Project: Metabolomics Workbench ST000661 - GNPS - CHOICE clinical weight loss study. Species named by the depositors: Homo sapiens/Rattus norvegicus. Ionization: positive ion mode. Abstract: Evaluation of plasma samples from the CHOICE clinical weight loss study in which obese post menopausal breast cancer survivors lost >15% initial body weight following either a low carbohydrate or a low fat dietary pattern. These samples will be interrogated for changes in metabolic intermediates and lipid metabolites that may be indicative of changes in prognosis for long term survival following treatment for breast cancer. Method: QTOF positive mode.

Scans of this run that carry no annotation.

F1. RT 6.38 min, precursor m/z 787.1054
|| Product m/z || int ||
|| 184.074 || 100 ||
|| 185.077 || 30 ||
|| 785.588 || 14 ||
|| 186.078 || 11 ||
|| 125.001 || 6 ||
|| 784.092 || 3 ||
|| 86.100 || 2 ||

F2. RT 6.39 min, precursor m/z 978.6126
|| Product m/z || int ||
|| 784.585 || 100 ||
|| 978.616 || 16 ||
|| 184.074 || 11 ||

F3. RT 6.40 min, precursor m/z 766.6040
|| Product m/z || int ||
|| 625.520 || 100 ||
|| 184.074 || 52 ||
|| 339.292 || 6 ||

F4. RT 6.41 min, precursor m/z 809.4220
|| Product m/z || int ||
|| 184.074 || 100 ||
|| 185.077 || 14 ||
|| 807.018 || 4 ||
|| 125.001 || 4 ||

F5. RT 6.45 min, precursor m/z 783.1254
|| Product m/z || int ||
|| 184.073 || 100 ||
|| 124.999 || 5 ||
|| 780.095 || 4 ||
|| 86.097 || 2 ||

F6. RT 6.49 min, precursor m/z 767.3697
|| Product m/z || int ||
|| 184.074 || 100 ||
|| 626.523 || 15 ||
|| 185.076 || 12 ||
|| 125.001 || 5 ||
|| 625.518 || 3 ||
|| 765.151 || 3 ||
|| 526.328 || 2 ||

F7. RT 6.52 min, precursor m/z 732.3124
|| Product m/z || int ||
|| 184.073 || 100 ||
|| 185.076 || 7 ||
|| 125.001 || 5 ||
|| 713.595 || 4 ||

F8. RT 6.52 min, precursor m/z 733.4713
|| Product m/z || int ||
|| 184.074 || 100 ||
|| 185.077 || 32 ||
|| 186.078 || 12 ||
|| 715.604 || 5 ||
|| 125.000 || 4 ||

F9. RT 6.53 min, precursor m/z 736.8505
|| Product m/z || int ||
|| 184.074 || 100 ||
|| 185.077 || 34 ||
|| 186.078 || 14 ||
|| 734.243 || 4 ||
|| 125.000 || 3 ||

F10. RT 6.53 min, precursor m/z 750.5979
|| Product m/z || int ||
|| 386.277 || 100 ||
|| 387.282 || 68 ||
|| 609.514 || 46 ||
|| 385.274 || 45 ||
|| 184.073 || 40 ||
|| 365.264 || 38 ||
|| 364.261 || 23 ||
|| 366.265 || 18 ||
|| 732.523 || 8 ||
|| 601.519 || 7 ||

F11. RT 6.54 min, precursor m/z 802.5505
|| Product m/z || int ||
|| 802.554 || 100 ||
|| 184.073 || 22 ||
|| 744.590 || 8 ||
|| 619.503 || 2 ||
|| 743.529 || 1 ||
|| 743.569 || 1 ||
|| 367.201 || 1 ||

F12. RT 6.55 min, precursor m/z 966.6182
|| Product m/z || int ||
|| 772.584 || 100 ||
|| 966.610 || 20 ||
|| 184.074 || 18 ||

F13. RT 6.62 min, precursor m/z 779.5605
|| Product m/z || int ||
|| 779.569 || 100 ||
|| 720.531 || 13 ||
|| 504.347 || 13 ||
|| 596.537 || 11 ||
|| 478.330 || 11 ||
|| 577.519 || 7 ||
|| 651.438 || 3 ||
|| 184.073 || 2 ||
|| 739.450 || 2 ||
|| 638.537 || 2 ||

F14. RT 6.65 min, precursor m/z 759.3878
|| Product m/z || int ||
|| 184.074 || 100 ||
|| 185.077 || 20 ||
|| 186.075 || 4 ||
|| 125.000 || 4 ||
|| 757.184 || 3 ||

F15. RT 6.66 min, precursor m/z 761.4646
|| Product m/z || int ||
|| 184.074 || 100 ||
|| 185.077 || 24 ||
|| 759.172 || 6 ||
|| 125.001 || 5 ||
|| 86.099 || 2 ||

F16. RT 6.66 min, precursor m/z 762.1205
|| Product m/z || int ||
|| 184.074 || 100 ||
|| 185.077 || 17 ||
|| 125.001 || 5 ||
|| 759.174 || 3 ||
|| 86.099 || 2 ||

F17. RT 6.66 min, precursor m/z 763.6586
|| Product m/z || int ||
|| 184.074 || 100 ||
|| 185.077 || 42 ||
|| 186.078 || 32 ||
|| 761.180 || 6 ||
|| 187.082 || 4 ||
|| 125.001 || 3 ||

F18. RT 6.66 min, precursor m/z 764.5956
|| Product m/z || int ||
|| 764.598 || 100 ||
|| 579.534 || 37 ||
|| 184.074 || 15 ||
|| 185.077 || 8 ||
|| 186.079 || 7 ||
|| 187.082 || 2 ||
|| 623.502 || 1 ||
|| 340.284 || 1 ||

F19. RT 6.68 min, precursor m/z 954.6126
|| Product m/z || int ||
|| 760.586 || 100 ||
|| 954.613 || 19 ||
|| 184.073 || 17 ||

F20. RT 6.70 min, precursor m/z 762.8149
|| Product m/z || int ||
|| 184.074 || 100 ||
|| 185.077 || 38 ||
|| 186.078 || 16 ||
|| 760.169 || 7 ||
|| 125.000 || 4 ||

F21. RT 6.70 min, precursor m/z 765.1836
|| Product m/z || int ||
|| 184.074 || 100 ||
|| 580.539 || 51 ||
|| 579.531 || 45 ||
|| 185.076 || 45 ||
|| 186.077 || 26 ||
|| 579.556 || 16 ||
|| 762.590 || 12 ||
|| 762.574 || 7 ||
|| 763.601 || 6 ||
|| 497.344 || 5 ||

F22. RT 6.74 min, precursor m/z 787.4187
|| Product m/z || int ||
|| 184.074 || 100 ||
|| 185.077 || 14 ||
|| 125.001 || 5 ||
|| 785.117 || 4 ||

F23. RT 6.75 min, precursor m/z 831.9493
|| Product m/z || int ||
|| 184.074 || 100 ||
|| 811.615 || 65 ||
|| 772.555 || 59 ||
|| 772.582 || 48 ||
|| 810.585 || 26 ||
|| 648.572 || 18 ||
|| 811.598 || 14 ||
|| 810.629 || 11 ||
|| 772.607 || 11 ||
|| 648.586 || 10 ||

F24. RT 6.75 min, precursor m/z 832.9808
|| Product m/z || int ||
|| 649.517 || 100 ||
|| 773.509 || 91 ||
|| 627.539 || 13 ||
|| 649.566 || 11 ||
|| 184.074 || 7 ||
|| 146.982 || 5 ||
|| 341.307 || 4 ||
|| 829.932 || 4 ||
|| 773.582 || 4 ||
|| 185.081 || 3 ||

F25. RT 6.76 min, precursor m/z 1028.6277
|| Product m/z || int ||
|| 834.600 || 100 ||
|| 1028.630 || 22 ||
|| 184.072 || 13 ||

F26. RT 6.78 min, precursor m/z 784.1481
|| Product m/z || int ||
|| 184.073 || 100 ||
|| 125.003 || 5 ||
|| 782.513 || 3 ||
|| 766.639 || 2 ||
|| 185.081 || 2 ||

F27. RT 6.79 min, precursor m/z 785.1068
|| Product m/z || int ||
|| 184.073 || 100 ||
|| 185.076 || 12 ||
|| 783.600 || 10 ||
|| 782.187 || 5 ||
|| 86.097 || 2 ||

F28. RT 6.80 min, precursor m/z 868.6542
|| Product m/z || int ||
|| 810.600 || 100 ||
|| 868.644 || 19 ||
|| 184.073 || 15 ||

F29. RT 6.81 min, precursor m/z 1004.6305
|| Product m/z || int ||
|| 810.596 || 100 ||
|| 1004.621 || 14 ||
|| 184.073 || 12 ||

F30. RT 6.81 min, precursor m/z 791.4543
|| Product m/z || int ||
|| 184.074 || 100 ||
|| 577.519 || 44 ||
|| 185.078 || 43 ||
|| 186.079 || 41 ||
|| 651.536 || 34 ||
|| 125.000 || 31 ||
|| 187.082 || 25 ||
|| 313.275 || 10 ||
|| 265.250 || 9 ||
|| 577.538 || 9 ||

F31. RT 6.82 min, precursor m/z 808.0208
|| Product m/z || int ||
|| 184.073 || 100 ||
|| 787.607 || 79 ||
|| 786.605 || 78 ||
|| 788.617 || 27 ||
|| 652.547 || 19 ||
|| 185.076 || 12 ||
|| 125.002 || 7 ||
|| 186.079 || 3 ||
|| 184.094 || 3 ||

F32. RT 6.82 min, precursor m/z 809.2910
|| Product m/z || int ||
|| 184.073 || 100 ||
|| 750.514 || 4 ||
|| 625.514 || 3 ||
|| 749.499 || 3 ||
|| 749.523 || 3 ||
|| 125.000 || 3 ||
|| 791.631 || 3 ||
|| 787.601 || 3 ||
|| 603.537 || 2 ||

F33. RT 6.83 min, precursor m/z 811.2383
|| Product m/z || int ||
|| 184.074 || 100 ||
|| 125.001 || 6 ||
|| 86.099 || 3 ||
|| 808.037 || 3 ||

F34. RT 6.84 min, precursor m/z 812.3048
|| Product m/z || int ||
|| 184.074 || 100 ||
|| 185.077 || 18 ||
|| 125.001 || 5 ||
|| 809.037 || 3 ||
|| 186.079 || 3 ||
|| 86.098 || 2 ||

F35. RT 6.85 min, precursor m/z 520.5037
|| Product m/z || int ||
|| 520.508 || 100 ||
|| 264.270 || 51 ||
|| 282.278 || 15 ||
|| 236.239 || 14 ||
|| 252.269 || 8 ||
|| 502.484 || 4 ||
|| 250.254 || 4 ||
|| 224.242 || 3 ||
|| 490.497 || 2 ||

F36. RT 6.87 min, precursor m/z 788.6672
|| Product m/z || int ||
|| 184.074 || 100 ||
|| 185.077 || 42 ||
|| 186.078 || 18 ||
|| 786.105 || 11 ||
|| 125.001 || 4 ||

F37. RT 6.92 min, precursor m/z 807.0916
|| Product m/z || int ||
|| 184.074 || 100 ||
|| 807.080 || 94 ||
|| 786.591 || 37 ||
|| 786.610 || 24 ||
|| 787.606 || 7 ||
|| 459.206 || 5 ||
|| 786.636 || 5 ||
|| 503.312 || 4 ||
|| 503.334 || 4 ||
|| 86.103 || 3 ||

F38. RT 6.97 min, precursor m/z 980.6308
|| Product m/z || int ||
|| 786.599 || 100 ||
|| 980.628 || 24 ||
|| 184.074 || 12 ||

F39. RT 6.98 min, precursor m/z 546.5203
|| Product m/z || int ||
|| 262.257 || 100 ||
|| 280.277 || 51 ||
|| 528.519 || 39 ||
|| 282.271 || 6 ||

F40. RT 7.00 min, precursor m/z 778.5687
|| Product m/z || int ||
|| 637.557 || 100 ||
|| 184.074 || 67 ||
|| 388.297 || 27 ||
|| 392.289 || 20 ||
|| 386.280 || 19 ||
|| 389.302 || 16 ||
|| 720.600 || 11 ||
|| 720.580 || 10 ||
|| 391.283 || 10 ||
|| 360.254 || 8 ||

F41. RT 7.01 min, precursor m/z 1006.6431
|| Product m/z || int ||
|| 812.617 || 100 ||
|| 1006.644 || 25 ||
|| 184.074 || 10 ||

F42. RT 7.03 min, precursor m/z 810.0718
|| Product m/z || int ||
|| 184.073 || 100 ||
|| 810.077 || 16 ||
|| 185.080 || 4 ||
|| 800.624 || 4 ||
|| 86.100 || 4 ||

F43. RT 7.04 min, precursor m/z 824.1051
|| Product m/z || int ||
|| 184.074 || 100 ||
|| 824.098 || 50 ||
|| 812.618 || 13 ||
|| 813.611 || 13 ||
|| 125.002 || 9 ||
|| 185.077 || 8 ||
|| 528.340 || 6 ||
|| 86.110 || 4 ||
|| 529.357 || 4 ||

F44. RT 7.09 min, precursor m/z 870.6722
|| Product m/z || int ||
|| 812.613 || 100 ||
|| 184.073 || 33 ||

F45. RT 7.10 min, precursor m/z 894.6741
|| Product m/z || int ||
|| 836.617 || 100 ||
|| 184.074 || 14 ||
|| 835.595 || 5 ||
|| 835.544 || 5 ||
|| 711.577 || 4 ||
|| 689.622 || 2 ||

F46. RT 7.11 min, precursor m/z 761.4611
|| Product m/z || int ||
|| 184.074 || 100 ||
|| 185.076 || 25 ||
|| 186.079 || 7 ||
|| 125.001 || 4 ||
|| 86.099 || 3 ||

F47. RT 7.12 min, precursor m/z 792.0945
|| Product m/z || int ||
|| 598.549 || 100 ||
|| 722.549 || 92 ||
|| 184.075 || 47 ||
|| 762.674 || 15 ||
|| 598.521 || 14 ||
|| 86.106 || 8 ||

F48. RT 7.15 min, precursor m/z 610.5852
|| Product m/z || int ||
|| 610.583 || 100 ||
|| 575.494 || 61 ||
|| 59.065 || 29 ||
|| 313.265 || 20 ||
|| 312.260 || 10 ||
|| 339.277 || 9 ||
|| 338.284 || 9 ||
|| 311.257 || 8 ||
|| 337.278 || 7 ||
|| 121.102 || 5 ||

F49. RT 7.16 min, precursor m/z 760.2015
|| Product m/z || int ||
|| 184.074 || 100 ||
|| 741.623 || 6 ||
|| 125.002 || 4 ||
|| 185.080 || 4 ||
|| 757.226 || 2 ||

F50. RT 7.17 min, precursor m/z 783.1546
|| Product m/z || int ||
|| 184.076 || 100 ||
|| 772.614 || 23 ||
|| 723.528 || 11 ||
|| 723.549 || 11 ||
|| 762.584 || 7 ||
|| 579.532 || 5 ||

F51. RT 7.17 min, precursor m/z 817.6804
|| Product m/z || int ||
|| 817.677 || 100 ||
|| 184.074 || 38 ||
|| 465.343 || 5 ||
|| 759.642 || 4 ||
|| 758.521 || 3 ||
|| 799.667 || 2 ||
|| 815.112 || 2 ||
|| 759.575 || 2 ||
|| 761.574 || 2 ||
|| 785.615 || 1 ||

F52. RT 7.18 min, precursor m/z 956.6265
|| Product m/z || int ||
|| 762.601 || 100 ||
|| 956.625 || 27 ||
|| 184.074 || 14 ||

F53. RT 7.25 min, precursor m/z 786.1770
|| Product m/z || int ||
|| 184.074 || 100 ||
|| 125.001 || 4 ||
|| 767.640 || 4 ||
|| 86.099 || 2 ||

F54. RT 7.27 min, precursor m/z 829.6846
|| Product m/z || int ||
|| 829.673 || 100 ||
|| 184.074 || 41 ||
|| 386.277 || 15 ||
|| 385.273 || 13 ||
|| 444.323 || 8 ||
|| 445.327 || 7 ||
|| 688.577 || 6 ||
|| 788.613 || 6 ||
|| 185.078 || 2 ||
|| 811.589 || 2 ||

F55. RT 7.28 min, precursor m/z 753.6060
|| Product m/z || int ||
|| 362.277 || 100 ||
|| 361.274 || 92 ||
|| 392.293 || 63 ||
|| 393.295 || 61 ||
|| 612.545 || 48 ||
|| 735.544 || 9 ||
|| 485.284 || 9 ||
|| 484.279 || 6 ||
|| 203.179 || 5 ||
|| 294.318 || 5 ||

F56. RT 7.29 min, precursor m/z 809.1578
|| Product m/z || int ||
|| 625.574 || 100 ||
|| 749.558 || 85 ||
|| 184.074 || 81 ||
|| 807.643 || 30 ||
|| 667.569 || 13 ||
|| 750.579 || 11 ||
|| 809.148 || 9 ||
|| 784.570 || 6 ||
|| 624.565 || 4 ||
|| 750.550 || 3 ||

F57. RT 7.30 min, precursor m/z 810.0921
|| Product m/z || int ||
|| 184.073 || 100 ||
|| 750.574 || 33 ||
|| 626.570 || 17 ||
|| 807.638 || 6 ||
|| 616.177 || 5 ||
|| 625.550 || 4 ||
|| 185.078 || 4 ||
|| 628.593 || 3 ||
|| 124.999 || 3 ||
|| 668.563 || 2 ||

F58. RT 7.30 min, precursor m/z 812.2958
|| Product m/z || int ||
|| 184.074 || 100 ||
|| 125.000 || 6 ||
|| 793.658 || 4 ||
|| 185.076 || 3 ||
|| 86.099 || 2 ||
|| 809.093 || 2 ||

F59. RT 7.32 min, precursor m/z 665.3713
|| Product m/z || int ||
|| 605.310 || 100 ||
|| 623.326 || 34 ||
|| 567.259 || 34 ||
|| 665.370 || 16 ||
|| 215.143 || 12 ||
|| 279.113 || 11 ||
|| 335.181 || 11 ||
|| 549.251 || 9 ||
|| 511.201 || 8 ||
|| 271.204 || 7 ||

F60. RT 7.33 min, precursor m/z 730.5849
|| Product m/z || int ||
|| 589.554 || 100 ||
|| 338.278 || 30 ||
|| 339.280 || 26 ||
|| 337.276 || 23 ||
|| 393.298 || 17 ||
|| 392.292 || 17 ||
|| 394.298 || 9 ||
|| 184.074 || 8 ||
|| 588.548 || 6 ||
|| 337.297 || 3 ||

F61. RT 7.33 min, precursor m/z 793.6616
|| Product m/z || int ||
|| 793.656 || 100 ||
|| 184.073 || 27 ||
|| 652.525 || 8 ||
|| 734.599 || 7 ||
|| 185.076 || 5 ||
|| 734.562 || 4 ||
|| 652.576 || 3 ||
|| 579.537 || 3 ||
|| 610.609 || 2 ||
|| 125.004 || 1 ||

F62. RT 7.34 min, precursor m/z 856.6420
|| Product m/z || int ||
|| 856.640 || 100 ||
|| 184.074 || 22 ||
|| 798.636 || 12 ||
|| 848.651 || 4 ||
|| 797.543 || 3 ||
|| 797.513 || 1 ||
|| 853.933 || 1 ||
|| 125.001 || 1 ||
|| 848.625 || 1 ||

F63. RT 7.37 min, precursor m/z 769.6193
|| Product m/z || int ||
|| 769.613 || 100 ||
|| 628.600 || 62 ||
|| 610.592 || 21 ||
|| 751.612 || 9 ||
|| 184.075 || 7 ||
|| 628.537 || 6 ||
|| 708.572 || 4 ||
|| 262.254 || 4 ||
|| 710.521 || 2 ||
|| 628.664 || 2 ||

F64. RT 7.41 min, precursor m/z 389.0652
|| Product m/z || int ||
|| 195.037 || 100 ||
|| 116.968 || 36 ||
|| 371.056 || 18 ||
|| 389.066 || 6 ||
|| 134.980 || 4 ||
|| 152.990 || 2 ||

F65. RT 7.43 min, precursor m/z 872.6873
|| Product m/z || int ||
|| 814.629 || 100 ||
|| 184.073 || 54 ||
|| 813.566 || 4 ||
|| 869.859 || 3 ||

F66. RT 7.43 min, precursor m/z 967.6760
|| Product m/z || int ||
|| 773.651 || 100 ||
|| 967.681 || 31 ||
|| 184.073 || 17 ||

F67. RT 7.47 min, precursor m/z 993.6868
|| Product m/z || int ||
|| 799.669 || 100 ||
|| 993.692 || 25 ||
|| 184.074 || 16 ||
|| 798.637 || 3 ||

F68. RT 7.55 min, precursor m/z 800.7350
|| Product m/z || int ||
|| 184.074 || 100 ||
|| 185.077 || 25 ||
|| 782.659 || 9 ||
|| 798.134 || 7 ||
|| 125.001 || 3 ||

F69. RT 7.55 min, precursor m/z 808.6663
|| Product m/z || int ||
|| 790.653 || 100 ||
|| 184.074 || 76 ||
|| 628.599 || 52 ||
|| 749.510 || 20 ||
|| 625.517 || 15 ||
|| 610.592 || 14 ||
|| 264.270 || 12 ||
|| 262.253 || 12 ||
|| 185.077 || 11 ||
|| 749.565 || 10 ||

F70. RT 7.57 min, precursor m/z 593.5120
|| Product m/z || int ||
|| 575.501 || 100 ||
|| 593.511 || 84 ||
|| 313.274 || 73 ||
|| 337.277 || 57 ||
|| 575.553 || 46 ||
|| 311.255 || 28 ||
|| 262.252 || 9 ||
|| 339.304 || 9 ||
|| 263.230 || 9 ||
|| 311.284 || 8 ||

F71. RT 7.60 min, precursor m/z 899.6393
|| Product m/z || int ||
|| 237.084 || 100 ||
|| 184.074 || 81 ||
|| 841.652 || 67 ||
|| 716.593 || 21 ||
|| 195.033 || 20 ||
|| 86.099 || 20 ||
|| 840.649 || 18 ||
|| 840.573 || 15 ||
|| 198.091 || 12 ||
|| 896.875 || 9 ||

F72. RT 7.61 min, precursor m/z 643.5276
|| Product m/z || int ||
|| 643.527 || 100 ||
|| 339.291 || 15 ||
|| 287.235 || 12 ||
|| 269.225 || 7 ||
|| 625.509 || 6 ||
|| 361.276 || 4 ||
|| 203.181 || 3 ||
|| 129.073 || 2 ||
|| 189.161 || 2 ||
|| 171.126 || 2 ||

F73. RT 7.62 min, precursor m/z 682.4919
|| Product m/z || int ||
|| 665.456 || 100 ||
|| 609.395 || 22 ||
|| 496.273 || 15 ||
|| 553.331 || 15 ||
|| 497.276 || 13 ||
|| 608.391 || 6 ||
|| 439.204 || 6 ||
|| 495.261 || 6 ||
|| 553.354 || 5 ||
|| 440.204 || 4 ||

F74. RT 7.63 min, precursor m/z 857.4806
|| Product m/z || int ||
|| 184.074 || 100 ||
|| 857.484 || 51 ||
|| 195.036 || 34 ||
|| 813.678 || 33 ||
|| 795.675 || 22 ||
|| 125.001 || 15 ||
|| 612.603 || 12 ||
|| 799.663 || 6 ||
|| 813.716 || 5 ||
|| 166.064 || 5 ||

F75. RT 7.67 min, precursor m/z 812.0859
|| Product m/z || int ||
|| 184.074 || 100 ||
|| 752.583 || 65 ||
|| 809.642 || 36 ||
|| 626.581 || 30 ||
|| 628.594 || 30 ||
|| 750.558 || 23 ||
|| 782.625 || 21 ||
|| 751.560 || 16 ||
|| 652.602 || 14 ||
|| 776.578 || 11 ||

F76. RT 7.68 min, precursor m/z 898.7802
|| Product m/z || int ||
|| 898.771 || 100 ||
|| 184.074 || 17 ||
|| 86.098 || 5 ||
|| 827.708 || 5 ||
|| 652.598 || 5 ||
|| 776.585 || 4 ||
|| 198.090 || 3 ||
|| 838.628 || 2 ||
|| 835.661 || 2 ||
|| 839.573 || 2 ||

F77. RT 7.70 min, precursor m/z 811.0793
|| Product m/z || int ||
|| 751.581 || 100 ||
|| 627.587 || 73 ||
|| 184.074 || 39 ||
|| 749.211 || 19 ||
|| 185.077 || 11 ||
|| 752.579 || 7 ||
|| 626.574 || 7 ||
|| 605.598 || 4 ||
|| 808.039 || 3 ||
|| 750.549 || 3 ||

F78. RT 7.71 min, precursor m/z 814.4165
|| Product m/z || int ||
|| 184.073 || 100 ||
|| 185.076 || 11 ||
|| 125.001 || 4 ||
|| 796.674 || 3 ||
|| 812.089 || 3 ||
|| 795.673 || 3 ||

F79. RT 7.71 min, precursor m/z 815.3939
|| Product m/z || int ||
|| 184.074 || 100 ||
|| 185.076 || 26 ||
|| 125.000 || 4 ||
|| 796.670 || 4 ||
|| 186.078 || 3 ||
|| 86.099 || 3 ||

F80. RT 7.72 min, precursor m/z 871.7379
|| Product m/z || int ||
|| 813.676 || 100 ||
|| 184.074 || 21 ||
|| 871.728 || 5 ||
|| 812.560 || 5 ||

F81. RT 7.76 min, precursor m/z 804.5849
|| Product m/z || int ||
|| 804.587 || 100 ||
|| 385.275 || 21 ||
|| 420.326 || 11 ||
|| 184.074 || 11 ||
|| 663.571 || 5 ||
|| 745.476 || 5 ||
|| 621.491 || 4 ||
|| 761.540 || 2 ||
|| 746.605 || 1 ||
|| 508.290 || 1 ||

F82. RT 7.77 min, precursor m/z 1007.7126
|| Product m/z || int ||
|| 813.685 || 100 ||
|| 1007.713 || 23 ||
|| 184.074 || 13 ||

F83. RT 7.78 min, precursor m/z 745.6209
|| Product m/z || int ||
|| 745.620 || 100 ||
|| 604.603 || 99 ||
|| 550.625 || 39 ||
|| 586.589 || 31 ||
|| 604.635 || 26 ||
|| 727.601 || 13 ||
|| 604.539 || 8 ||
|| 184.074 || 6 ||
|| 236.234 || 5 ||
|| 743.245 || 4 ||

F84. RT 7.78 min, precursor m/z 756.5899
|| Product m/z || int ||
|| 756.583 || 100 ||
|| 337.274 || 35 ||
|| 420.322 || 20 ||
|| 615.599 || 11 ||
|| 184.073 || 11 ||
|| 339.295 || 10 ||
|| 392.299 || 6 ||
|| 615.562 || 4 ||
|| 738.613 || 3 ||
|| 367.313 || 3 ||

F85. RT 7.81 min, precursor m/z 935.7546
|| Product m/z || int ||
|| 877.687 || 100 ||
|| 935.756 || 87 ||
|| 184.074 || 10 ||
|| 864.679 || 9 ||
|| 876.682 || 7 ||
|| 875.613 || 3 ||
|| 198.090 || 2 ||
|| 86.098 || 2 ||

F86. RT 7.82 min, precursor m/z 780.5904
|| Product m/z || int ||
|| 780.585 || 100 ||
|| 361.273 || 25 ||
|| 420.323 || 19 ||
|| 639.570 || 8 ||
|| 484.284 || 2 ||
|| 184.073 || 2 ||
|| 203.180 || 1 ||
|| 335.332 || 1 ||
|| 322.348 || 1 ||
|| 721.487 || 1 ||

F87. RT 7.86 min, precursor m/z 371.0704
|| Product m/z || int ||
|| 195.035 || 100 ||
|| 116.968 || 73 ||
|| 329.010 || 41 ||
|| 268.952 || 22 ||
|| 353.045 || 15 ||
|| 310.991 || 14 ||
|| 371.076 || 11 ||
|| 311.008 || 10 ||
|| 184.855 || 8 ||
|| 134.980 || 7 ||

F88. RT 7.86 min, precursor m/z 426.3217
|| Product m/z || int ||
|| 426.320 || 100 ||
|| 417.319 || 25 ||
|| 162.947 || 25 ||
|| 262.252 || 19 ||
|| 222.024 || 17 ||
|| 289.176 || 4 ||

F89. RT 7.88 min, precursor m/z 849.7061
|| Product m/z || int ||
|| 790.603 || 100 ||
|| 666.615 || 48 ||
|| 184.073 || 12 ||
|| 846.977 || 3 ||

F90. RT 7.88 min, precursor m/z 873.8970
|| Product m/z || int ||
|| 815.690 || 100 ||
|| 814.581 || 58 ||
|| 184.073 || 22 ||
|| 690.588 || 15 ||
|| 835.664 || 13 ||
|| 666.620 || 12 ||
|| 849.702 || 3 ||
|| 790.623 || 3 ||
|| 790.584 || 3 ||
|| 668.605 || 3 ||

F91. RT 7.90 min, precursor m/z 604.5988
|| Product m/z || int ||
|| 604.601 || 100 ||
|| 264.268 || 41 ||
|| 586.613 || 11 ||
|| 252.270 || 9 ||
|| 282.280 || 7 ||
|| 574.599 || 7 ||
|| 563.448 || 4 ||
|| 236.234 || 4 ||
|| 250.248 || 2 ||

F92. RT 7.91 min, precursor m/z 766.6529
|| Product m/z || int ||
|| 766.652 || 100 ||
|| 264.269 || 14 ||
|| 586.588 || 6 ||
|| 236.237 || 3 ||
|| 604.600 || 2 ||
|| 588.612 || 2 ||
|| 252.268 || 2 ||
|| 282.278 || 2 ||
|| 184.076 || 1 ||
|| 764.222 || 1 ||

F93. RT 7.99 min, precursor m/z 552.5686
|| Product m/z || int ||
|| 552.567 || 100 ||
|| 268.299 || 37 ||
|| 534.555 || 25 ||
|| 268.329 || 16 ||
|| 286.313 || 9 ||
|| 534.535 || 6 ||
|| 534.588 || 3 ||
|| 284.296 || 2 ||

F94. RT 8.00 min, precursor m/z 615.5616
|| Product m/z || int ||
|| 580.525 || 100 ||
|| 615.564 || 33 ||
|| 315.282 || 21 ||
|| 340.295 || 20 ||
|| 341.294 || 19 ||
|| 314.275 || 17 ||
|| 580.563 || 16 ||
|| 578.522 || 13 ||
|| 316.284 || 11 ||
|| 313.275 || 8 ||

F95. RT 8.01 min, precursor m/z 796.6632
|| Product m/z || int ||
|| 796.664 || 100 ||
|| 184.073 || 32 ||
|| 616.604 || 25 ||
|| 737.540 || 10 ||
|| 618.626 || 9 ||
|| 264.269 || 7 ||
|| 604.611 || 6 ||
|| 252.267 || 4 ||
|| 634.604 || 4 ||
|| 737.568 || 3 ||

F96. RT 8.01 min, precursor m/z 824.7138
|| Product m/z || int ||
|| 765.595 || 100 ||
|| 641.604 || 49 ||
|| 184.074 || 9 ||
|| 764.594 || 8 ||
|| 640.599 || 7 ||
|| 822.057 || 7 ||

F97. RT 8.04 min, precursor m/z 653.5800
|| Product m/z || int ||
|| 643.527 || 100 ||
|| 339.293 || 38 ||
|| 59.064 || 18 ||
|| 269.219 || 14 ||
|| 265.253 || 14 ||
|| 643.579 || 11 ||
|| 635.610 || 9 ||

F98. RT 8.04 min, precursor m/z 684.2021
|| Product m/z || int ||
|| 684.202 || 100 ||
|| 429.089 || 31 ||
|| 341.019 || 20 ||
|| 355.070 || 13 ||
|| 221.084 || 5 ||
|| 281.051 || 4 ||
|| 207.033 || 3 ||
|| 400.984 || 3 ||
|| 266.999 || 3 ||
|| 147.066 || 2 ||

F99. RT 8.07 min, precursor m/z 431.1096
|| Product m/z || int ||
|| 237.083 || 100 ||
|| 195.036 || 65 ||
|| 116.969 || 18 ||
|| 431.110 || 8 ||
|| 134.980 || 4 ||
|| 152.988 || 2 ||

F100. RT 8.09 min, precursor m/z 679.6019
|| Product m/z || int ||
|| 679.600 || 100 ||
|| 59.063 || 83 ||
|| 621.615 || 19 ||
|| 603.580 || 15 ||
|| 59.083 || 12 ||
|| 677.421 || 8 ||
|| 602.580 || 7 ||
|| 60.066 || 6 ||
|| 262.248 || 4 ||
|| 662.713 || 2 ||
